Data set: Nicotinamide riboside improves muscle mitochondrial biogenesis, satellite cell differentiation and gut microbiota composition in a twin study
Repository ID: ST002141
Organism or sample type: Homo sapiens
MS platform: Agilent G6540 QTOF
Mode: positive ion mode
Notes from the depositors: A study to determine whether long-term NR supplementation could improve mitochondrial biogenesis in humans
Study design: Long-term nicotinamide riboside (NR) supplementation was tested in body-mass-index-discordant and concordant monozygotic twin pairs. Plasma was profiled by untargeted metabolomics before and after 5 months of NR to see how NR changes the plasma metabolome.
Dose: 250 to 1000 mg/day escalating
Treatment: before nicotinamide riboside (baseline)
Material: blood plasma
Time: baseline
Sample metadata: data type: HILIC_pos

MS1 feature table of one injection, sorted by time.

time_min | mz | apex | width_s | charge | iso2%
6.77 | 707.489 | 6.7e2 | 37 | - | -
6.77 | 571.459 | 5.8e2 | 7 | - | -
6.77 | 359.901 | 5.7e2 | 7 | - | -
6.77 | 615.487 | 4.4e2 | 31 | - | -
6.77 | 114.054 | 4.3e2 | 11 | - | -
6.77 | 354.338 | 4.0e2 | 4 | - | -
6.78 | 149.023 | 6.9e2 | 7 | - | -
6.78 | 142.097 | 5.8e2 | 11 | - | -
6.78 | 220.132 | 4.7e2 | 4 | - | -
6.78 | 271.893 | 4.2e2 | 5 | - | -
6.78 | 271.914 | 4.1e2 | 6 | - | -
6.78 | 214.181 | 3.8e2 | 13 | - | -
6.79 | 586.461 | 6.5e2 | 5 | - | -
6.79 | 709.519 | 5.1e2 | 7 | - | -
6.80 | 274.274 | 6.9e2 | 6 | - | -
6.80 | 225.131 | 6.7e2 | 15 | - | -
6.80 | 599.464 | 5.1e2 | 6 | - | -
6.80 | 755.625 | 4.7e2 | 28 | - | -
6.80 | 196.124 | 3.9e2 | 4 | - | -
6.81 | 530.399 | 4.9e2 | 11 | - | -
6.81 | 184.143 | 4.7e2 | 12 | - | -
6.81 | 628.498 | 4.7e2 | 10 | - | -
6.81 | 302.308 | 3.7e2 | 3 | - | -
6.82 | 322.283 | 5.6e2 | 13 | - | -
6.82 | 584.477 | 4.9e2 | 7 | - | -
6.82 | 665.459 | 4.8e2 | 42 | - | -
6.82 | 200.134 | 3.9e2 | 8 | - | -
6.82 | 285.298 | 3.8e2 | 11 | - | -
6.83 | 311.309 | 6.0e2 | 4 | - | -
6.83 | 469.393 | 5.5e2 | 12 | - | -
6.83 | 558.438 | 4.6e2 | 7 | - | -
6.83 | 312.328 | 4.0e2 | 6 | - | -
6.83 | 253.188 | 3.7e2 | 6 | - | -
6.83 | 530.406 | 3.7e2 | 6 | - | -
6.83 | 277.200 | 3.6e2 | 3 | - | -
6.84 | 300.200 | 6.6e2 | 14 | - | -
6.84 | 425.366 | 6.5e2 | 25 | - | -
6.84 | 166.086 | 4.7e2 | 5 | - | -
6.84 | 234.152 | 4.6e2 | 6 | - | -
6.84 | 419.059 | 4.4e2 | 26 | - | -
6.84 | 196.150 | 4.2e2 | 5 | - | -
6.84 | 213.123 | 3.9e2 | 9 | - | -
6.84 | 488.270 | 3.9e2 | 13 | - | -
6.85 | 428.335 | 6.3e2 | 10 | - | -
6.85 | 327.078 | 4.5e2 | 9 | - | -
6.86 | 136.061 | 6.3e2 | 23 | - | -
6.86 | 374.364 | 5.5e2 | 3 | - | -
6.86 | 114.091 | 4.6e2 | 13 | - | -
6.86 | 599.458 | 4.6e2 | 12 | - | -
6.86 | 325.202 | 3.9e2 | 11 | - | -
6.86 | 356.352 | 3.7e2 | 12 | - | -
6.86 | 270.316 | 3.6e2 | 7 | - | -
6.87 | 223.155 | 6.3e2 | 9 | - | -
6.87 | 283.262 | 5.8e2 | 6 | - | -
6.87 | 211.144 | 4.7e2 | 12 | - | -
6.87 | 419.316 | 4.7e2 | 6 | - | -
6.87 | 585.450 | 4.1e2 | 18 | - | -
6.87 | 207.143 | 3.9e2 | 4 | - | -
6.87 | 544.414 | 3.7e2 | 11 | - | -
6.87 | 199.631 | 3.7e2 | 3 | - | -
6.88 | 794.649 | 5.2e2 | 9 | - | -
6.88 | 131.162 | 3.7e2 | 18 | - | -
6.89 | 605.387 | 7.3e2 | 21 | - | -
6.89 | 166.123 | 5.6e2 | 9 | - | -
6.89 | 316.317 | 5.2e2 | 13 | - | -
6.89 | 359.905 | 4.5e2 | 5 | - | -
6.89 | 282.277 | 4.5e2 | 4 | - | -
6.90 | 709.513 | 5.3e2 | 42 | - | -
6.90 | 613.474 | 4.5e2 | 4 | - | -
6.91 | 312.324 | 6.7e2 | 6 | - | -
6.91 | 453.395 | 4.2e2 | 12 | - | -
6.92 | 586.463 | 6.6e2 | 59 | - | -
6.92 | 658.513 | 6.1e2 | 7 | - | -
6.92 | 323.935 | 5.8e2 | 16 | - | -
6.92 | 120.982 | 3.7e2 | 23 | - | -
6.93 | 135.066 | 6.1e2 | 4 | - | -
6.93 | 256.175 | 5.8e2 | 23 | - | -
6.93 | 372.351 | 5.1e2 | 9 | - | -
6.93 | 245.916 | 3.7e2 | 16 | - | -
6.93 | 182.960 | 3.7e2 | 6 | - | -
6.94 | 127.085 | 5.7e2 | 4 | - | -
6.94 | 152.947 | 5.2e2 | 13 | - | -
6.94 | 156.079 | 4.6e2 | 6 | - | -
6.94 | 351.327 | 4.6e2 | 12 | - | -
6.94 | 272.256 | 4.4e2 | 10 | - | -
6.94 | 402.353 | 4.3e2 | 13 | - | -
6.94 | 393.292 | 4.1e2 | 6 | - | -
6.94 | 138.058 | 4.0e2 | 3 | - | -
6.94 | 377.327 | 3.9e2 | 12 | - | -
6.94 | 229.195 | 3.9e2 | 10 | - | -
6.95 | 323.930 | 5.5e2 | 13 | - | -
6.95 | 196.125 | 5.2e2 | 4 | - | -
6.95 | 195.187 | 5.0e2 | 10 | - | -
6.95 | 282.280 | 4.5e2 | 17 | - | -
6.95 | 197.131 | 4.4e2 | 5 | - | -
6.95 | 381.337 | 3.7e2 | 13 | - | -
6.95 | 513.419 | 3.7e2 | 17 | - | -
6.96 | 469.388 | 4.4e2 | 4 | - | -
6.96 | 702.536 | 3.7e2 | 14 | - | -
6.97 | 244.191 | 8.0e2 | 27 | - | -
